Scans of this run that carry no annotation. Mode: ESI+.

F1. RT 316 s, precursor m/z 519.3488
strong (>30%): 519.3505
medium (5-30%): 131.1069 202.1178 229.0850 304.0120 323.2464 414.6570 420.1278 461.3166 475.9742 477.2892 498.4881 499.3984 507.4934
weak (<5%): 252.1761 306.9236 321.9146 409.1658

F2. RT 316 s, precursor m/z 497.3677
strong (>30%): 117.0928 131.1051 132.1114 189.0070 189.1465 191.1823 205.1532 229.0820 233.1863 267.0563 291.2272 313.1789 333.1610 413.0434 452.1230 452.2540 453.0449 497.3658

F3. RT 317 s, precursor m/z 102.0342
strong (>30%): 79.0158 88.0234 97.0272
medium (5-30%): 100.0318 102.0360

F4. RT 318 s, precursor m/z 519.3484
strong (>30%): 519.3502
medium (5-30%): 131.1103 286.0430 309.1847 341.2248 343.0929 376.8136 379.8684 399.2421 418.8331 431.9658 436.9963 458.4944 489.1450 498.4882 498.9100 507.9871 517.2955

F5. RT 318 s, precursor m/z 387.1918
strong (>30%): 175.0149 331.1321 387.1923
medium (5-30%): 133.1004 182.0930 187.0190 218.9484 221.9058 226.9957 231.0775 254.2513 273.1496 275.0749 282.0493 293.9920 330.1020 333.1357 336.1140

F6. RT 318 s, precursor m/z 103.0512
strong (>30%): 88.0231
medium (5-30%): 81.0167 84.9609 91.0225 97.0128 97.0275

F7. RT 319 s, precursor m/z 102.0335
strong (>30%): 79.0172 88.0242 91.0264 93.0576 97.0324
medium (5-30%): 98.0239 98.8523
weak (<5%): 85.9847

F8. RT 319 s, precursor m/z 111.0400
strong (>30%): 77.9981 79.0180 91.0264 97.0246 99.0065 111.0422

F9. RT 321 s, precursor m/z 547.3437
strong (>30%): 526.9918 547.3439
medium (5-30%): 133.9689 249.0607 254.9653 268.9280 325.2837 329.8965 331.0493 359.8975 379.0711 426.9361 463.2920 470.9873 509.9969 514.7108 517.6530 525.9952

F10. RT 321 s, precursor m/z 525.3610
strong (>30%): 101.0577 117.0886 180.8907 225.1129 238.8703 299.0931 320.0203 481.0628
medium (5-30%): 204.9485 217.1521 267.0632 298.8662 311.1036 370.8831 466.3779 468.9272 487.2216 507.8084

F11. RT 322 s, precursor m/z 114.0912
strong (>30%): 114.0914
medium (5-30%): 96.4908

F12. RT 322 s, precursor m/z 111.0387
strong (>30%): 87.0053 97.0305 99.0066
medium (5-30%): 98.8622 99.9126

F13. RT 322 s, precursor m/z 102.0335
strong (>30%): 79.0174 84.9596 88.0235 97.0297
medium (5-30%): 89.0195 93.0135

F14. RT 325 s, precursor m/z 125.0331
strong (>30%): 100.9925 113.0349

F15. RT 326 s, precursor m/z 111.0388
strong (>30%): 87.0050 88.0254 96.0114 97.0287 97.9786 97.9927 98.0298 99.0125 108.0163

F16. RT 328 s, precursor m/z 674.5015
strong (>30%): 117.0915 674.5013
medium (5-30%): 115.0773 175.1305 178.9334 233.1773 253.1400 262.0319 291.2105 349.2640 370.9442 436.6766 476.2913 504.9585 530.7702 589.7278 657.4795 658.5081

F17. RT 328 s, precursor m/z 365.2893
strong (>30%): 101.0984 115.1108 117.0898 173.1525
medium (5-30%): 84.9628 125.0430 173.0341 174.1499 175.1588 176.0228 240.9116 263.0820 300.9144 301.0214 307.1538 308.2418 320.9027 342.0959

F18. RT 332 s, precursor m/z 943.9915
strong (>30%): 943.9917
medium (5-30%): 198.7909 261.1089 263.8401 288.9485 314.7605 326.0582 348.9875 444.9907 479.1238 495.0188 526.9296 666.8732 756.0121 758.8298 821.0840 854.9614 876.8453

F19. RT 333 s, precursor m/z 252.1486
strong (>30%): 252.1476
medium (5-30%): 125.0296 154.0744 173.0509 174.0888 188.9733 191.0587 192.9457 194.0047 194.9307 203.1100 204.1209 212.0208 231.1276 238.1087 239.9559 249.0134 249.1017

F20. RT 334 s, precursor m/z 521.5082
strong (>30%): 103.0345 133.0844 168.1037 203.1451 219.1691 220.1738 229.9254 239.1160 248.9130 284.1432 292.9669 313.2036 402.8730 402.9887 424.9048 435.1739 464.9961 507.4890

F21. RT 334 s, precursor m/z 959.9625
strong (>30%): 146.0905 517.1323 959.9627
medium (5-30%): 324.3195 412.0864 427.0834 481.1319 527.8974 580.9545 601.9362 605.9814 620.8209 745.9770 836.9733 860.2649 864.4916 910.1565 957.9930

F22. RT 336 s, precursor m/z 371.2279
strong (>30%): 89.0581 133.0865 160.0422 177.1113 218.0873 219.1719 221.1364 267.0400 339.0981 344.0839 371.2314
medium (5-30%): 120.9859 219.1189 234.8650 239.1466 239.1988 283.1754 331.0741

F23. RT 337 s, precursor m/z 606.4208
strong (>30%): 219.1749 606.4255
medium (5-30%): 89.0588 133.0858 161.1255 177.1143 203.1478 207.0167 220.1760 327.1925 341.2431 371.2320 372.2238 373.2349 437.2081 522.7305 531.9520 604.3285

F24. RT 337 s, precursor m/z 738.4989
strong (>30%): 219.1744 738.5007
medium (5-30%): 90.0616 111.1154 133.0842 177.1122 203.1443 220.1788 221.1795 369.0701 503.3048 504.2994 566.2806 701.0702 736.2194
weak (<5%): 87.0423 178.1151 329.1995

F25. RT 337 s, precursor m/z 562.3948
strong (>30%): 133.0855 142.9407 177.1083 219.1742 220.1789 221.1010 260.9001 327.2028 329.1978 401.9914 402.8129 435.9619 453.9508 461.1714 507.4973 508.1168 509.9962 545.9540

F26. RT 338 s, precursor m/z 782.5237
strong (>30%): 219.1738 782.5204
medium (5-30%): 91.0718 133.0865 134.0866 146.0520 190.1228 203.1418 220.1768 226.9417 257.8234 323.9544 359.2373 547.3440 577.0178 646.0970 773.1180 776.4215

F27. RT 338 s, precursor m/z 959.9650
strong (>30%): 197.0150 553.8978 959.9604
medium (5-30%): 133.0866 284.1531 307.1465 365.1355 374.1247 379.0898 436.7800 459.7295 466.7250 469.4562 498.4969 590.7609 621.5195 825.9791 913.8666

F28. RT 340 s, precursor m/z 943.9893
strong (>30%): 943.9880
medium (5-30%): 78.1052 82.9445 144.0791 191.1823 297.2316 350.8020 385.1559 417.8652 597.2387 622.7144 623.3148 669.5967 781.8539 782.2653 797.7764 824.8934 885.9636

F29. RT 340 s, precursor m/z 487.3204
strong (>30%): 136.0754 219.0601 222.0508 256.0103 259.0794 305.1360 313.0346 326.0438 329.2067 331.2152 334.2831 353.0471 405.2824 445.2170 445.2925 462.2007 469.3657 485.3045

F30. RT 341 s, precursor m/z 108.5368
strong (>30%): 97.5127 98.5122
medium (5-30%): 87.0052 95.0122 98.7376 106.3048

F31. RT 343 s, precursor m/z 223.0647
strong (>30%): 141.9592 207.0310 223.0650
medium (5-30%): 125.9314 139.0365 158.0240 159.9743 160.0120 178.9624 180.9813 183.0034 190.9965 192.0601 197.7970 200.9746 209.0097 210.9884

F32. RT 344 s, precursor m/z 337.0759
strong (>30%): 168.0418 185.1558 233.0649 267.0271 293.1880 296.1980 299.0548 305.7058 335.1342 337.0727
medium (5-30%): 194.9867 207.1426 229.0850 241.1120 279.0923 283.3361 296.8792 314.7260

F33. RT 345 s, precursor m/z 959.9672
strong (>30%): 261.1124 957.9776 959.9631
medium (5-30%): 131.0648 253.2096 304.2099 347.1519 348.9246 409.0134 460.7621 719.3056 773.1741 808.0577 820.3842 839.9387 871.8436 886.4676 956.8132

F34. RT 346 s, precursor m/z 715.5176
strong (>30%): 117.0920 175.1328 715.5254
medium (5-30%): 83.0876 115.0741 115.9576 155.1015 176.1372 212.1366 233.1720 234.1820 285.8280 298.9588 349.2547 354.2325 408.3100 430.2530 632.9912

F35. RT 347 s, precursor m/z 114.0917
strong (>30%): 114.0924
medium (5-30%): 86.4092

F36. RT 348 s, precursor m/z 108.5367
strong (>30%): 97.5108 98.5114
medium (5-30%): 86.0049

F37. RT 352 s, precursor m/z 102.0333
strong (>30%): 79.0161 84.9609 85.0324 87.8752 88.0227 89.0175
medium (5-30%): 90.0465 97.0303

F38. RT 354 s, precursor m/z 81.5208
strong (>30%): 79.0214

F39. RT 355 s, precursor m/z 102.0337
strong (>30%): 79.0171 88.0232 97.0265
medium (5-30%): 82.9644 89.0719

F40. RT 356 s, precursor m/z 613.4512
strong (>30%): 101.0984 131.1080 132.1072 177.1088 188.8503 189.1500
medium (5-30%): 117.0921 133.0841 146.0929 175.1349 207.1607 265.1980 293.7397 363.2791 407.6993 434.9788 453.7094 544.0977

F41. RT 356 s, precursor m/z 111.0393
strong (>30%): 79.0179 87.0033 88.0206 96.0148 97.0285 98.0022 99.0124 107.0255
medium (5-30%): 108.0315

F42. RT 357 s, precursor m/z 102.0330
strong (>30%): 79.0172 88.0228
medium (5-30%): 100.0119 100.0318

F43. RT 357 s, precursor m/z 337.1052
strong (>30%): 96.9325 166.0531 201.0170 202.1008 274.8838 286.8470 289.9598 337.1078
medium (5-30%): 183.1030 212.9973 222.0805 225.8320 245.9578 272.9951 308.2520 309.1636 331.2152 335.3380

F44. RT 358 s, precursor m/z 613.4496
strong (>30%): 115.0709 117.0907 124.0786 131.1057 132.1128 146.0906 189.1517 199.1134 218.0962 248.1953 254.1584 286.1877 421.2370 512.9818 574.3422 613.4464
medium (5-30%): 133.0890 187.0081

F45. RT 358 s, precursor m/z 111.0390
strong (>30%): 88.0262 96.0151 98.1124 99.0153 108.0191 109.0194
medium (5-30%): 100.0557 108.0357

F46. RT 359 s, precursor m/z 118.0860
strong (>30%): 118.0865
medium (5-30%): 78.3760

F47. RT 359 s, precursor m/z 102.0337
strong (>30%): 79.0180 88.0204

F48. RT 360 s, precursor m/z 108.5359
strong (>30%): 77.9963 89.9617 98.0160 104.0825

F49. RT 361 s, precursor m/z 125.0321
strong (>30%): 92.4908
medium (5-30%): 92.8065

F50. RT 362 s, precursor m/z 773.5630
strong (>30%): 117.0927 118.0953 175.1335
medium (5-30%): 115.0749 144.0720 176.1368 210.1147 233.1723 291.2287 293.3073 295.1248 337.0916 385.3240 407.0937 407.3199 514.3381 673.0018 716.3121

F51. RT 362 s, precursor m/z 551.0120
strong (>30%): 102.0662 117.0928 140.9938 177.0132 182.1279 220.9356 237.8727 296.9925 312.9610 330.1671 411.2154 417.3049 433.9597 497.2286 526.9883 531.5070 532.0074 540.5194

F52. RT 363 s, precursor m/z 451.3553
strong (>30%): 152.0689 399.0756
medium (5-30%): 124.0757 133.0868 173.0839 176.9737 233.0773 270.1257 315.1136 330.9625 346.9260 362.1752 372.1514 404.1512 409.8260 430.9421 433.3307 451.3570

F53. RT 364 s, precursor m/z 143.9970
strong (>30%): 84.9665 121.9655 122.0196 143.9965
medium (5-30%): 102.9660 125.9874 126.8367

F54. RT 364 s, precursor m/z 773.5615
strong (>30%): 117.0913 175.1332 233.1757 291.2153 349.2571
medium (5-30%): 101.1005 115.0748 118.0954 172.8774 285.0423 296.8763 298.7838 319.0218 331.1651 541.4077 561.2404 633.2219 773.5587

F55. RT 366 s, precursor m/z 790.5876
strong (>30%): 117.0895 133.0891 233.1866 270.0440 635.7805 790.5912
medium (5-30%): 175.1355 176.1310 207.1858 221.1397 269.1888 303.0633 327.9495 388.0215 542.1247 556.0200 631.8517 773.5557

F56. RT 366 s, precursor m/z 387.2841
strong (>30%): 101.0925 117.0887 133.0653 175.1562 251.1293 343.2073 349.2256
medium (5-30%): 115.0774 176.8917 192.9099 192.9900 219.1634 233.1805 251.1577 277.2193 291.2242 365.9037 385.2516

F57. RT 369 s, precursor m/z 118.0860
strong (>30%): 118.0855
medium (5-30%): 99.0440

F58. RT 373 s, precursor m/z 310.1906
strong (>30%): 310.1911
medium (5-30%): 113.1343 138.1777 143.0051 161.0989 174.0004 174.0922 183.2162 189.0472 191.0533 202.9780 203.1083 203.1820 231.0923 249.1019 269.0811 272.8772 306.0434

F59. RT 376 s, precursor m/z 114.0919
strong (>30%): 113.9624 114.0917
medium (5-30%): 113.8479 113.8776 114.1174

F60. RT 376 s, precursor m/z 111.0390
strong (>30%): 77.9980 87.0041 96.0070 99.0128
medium (5-30%): 79.0126 88.0019 88.0225 89.0025 100.0099

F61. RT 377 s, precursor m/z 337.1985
strong (>30%): 337.1999
medium (5-30%): 93.0614 109.0610 117.0929 117.9852 175.9965 179.0664 210.1090 233.9248 254.9811 273.0086 279.1158 285.2469 295.9281 303.8113 313.9185 319.2951 332.0519

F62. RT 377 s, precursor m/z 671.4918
strong (>30%): 131.1070 189.1474 305.2406
medium (5-30%): 115.0752 131.1308 132.1121 177.1136 177.1429 181.0324 191.1606 207.1600 292.2258 457.3164 475.2723 483.3545 483.9928 541.4213 585.0688

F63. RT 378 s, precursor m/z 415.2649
strong (>30%): 415.2676
medium (5-30%): 117.0913 146.1171 166.1275 175.1351 175.1614 242.0021 250.0027 253.2192 287.1640 291.2140 303.0460 327.2334 327.2910 331.2084 345.8013 369.2575 399.1987

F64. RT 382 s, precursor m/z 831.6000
strong (>30%): 117.0882 173.1178 175.1339 233.1800 291.2254 308.9122 351.2791 421.2269 541.9948 831.6037
medium (5-30%): 146.9810 168.0342 176.1679 279.2347 393.0027 407.2943 413.7065 487.8929

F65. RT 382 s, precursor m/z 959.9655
strong (>30%): 236.1068 281.0453 355.1273 421.2313 422.2373 484.9859 521.0641 524.0179 549.1596 560.8868 679.0598 690.3008 694.4437 726.9875 872.9178 889.0262 914.9675 959.9770

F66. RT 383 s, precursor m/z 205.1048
strong (>30%): 84.0508 113.9668 135.1195 159.0806 163.1075 163.9388 164.0840 168.9992 173.0820 181.0457 181.0885 182.0904 185.0856 185.9711 191.0973 194.0996 197.0626 199.0630

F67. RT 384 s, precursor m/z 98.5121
strong (>30%): 87.0071

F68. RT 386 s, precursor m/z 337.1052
strong (>30%): 84.9701 145.0736 194.9142 315.0819 337.1042
medium (5-30%): 109.1004 151.0091 169.1933 227.2236 229.7417 241.1432 252.9504 296.8727 313.1792 313.2074 314.7361 335.1491 335.1819

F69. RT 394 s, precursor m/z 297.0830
strong (>30%): 109.1087 130.9805 165.0019 189.0034 197.0653 202.0641 207.0294 222.0658 234.0280 248.9829 250.9685 252.0088 265.0133 267.9981 281.0505 282.0593 283.0267 284.0284

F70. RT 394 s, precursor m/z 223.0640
strong (>30%): 76.0631 128.1137 191.0175 207.0313 207.0969 209.0053 223.0654
medium (5-30%): 160.1354 199.9868 208.0306 211.2226

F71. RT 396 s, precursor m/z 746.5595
strong (>30%): 116.8778 131.1034 182.0903 199.1190 250.9905 292.0319 311.0331 363.2728 377.0375 420.0586 440.2480 475.0076 494.9437 518.1909 702.4661 707.3641 743.9426 746.5639

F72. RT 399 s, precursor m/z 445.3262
strong (>30%): 117.0975 175.1342 233.1728 357.2262
medium (5-30%): 99.0836 115.0776 118.0952 137.1047 149.0536 166.1236 204.1545 265.2498 345.2466 346.2483 349.1062 359.1845 425.3022 432.7675

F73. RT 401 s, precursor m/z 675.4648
strong (>30%): 155.0991 190.1202 263.1595 325.6781 409.0617 493.9583 675.4666
medium (5-30%): 232.8345 286.2787 383.0681 392.1284 430.9709 462.6844 472.8744 554.9423 629.6997 635.4597 640.4909

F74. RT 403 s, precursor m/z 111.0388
strong (>30%): 78.0053 86.9366 86.9978 88.0244 89.0119 98.9867 99.0065 100.0158

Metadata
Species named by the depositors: Homo sapiens
Instrument: maXis
Method: UPLC-Q-TOF maXis positive mode
Material: personal beauty product
Study: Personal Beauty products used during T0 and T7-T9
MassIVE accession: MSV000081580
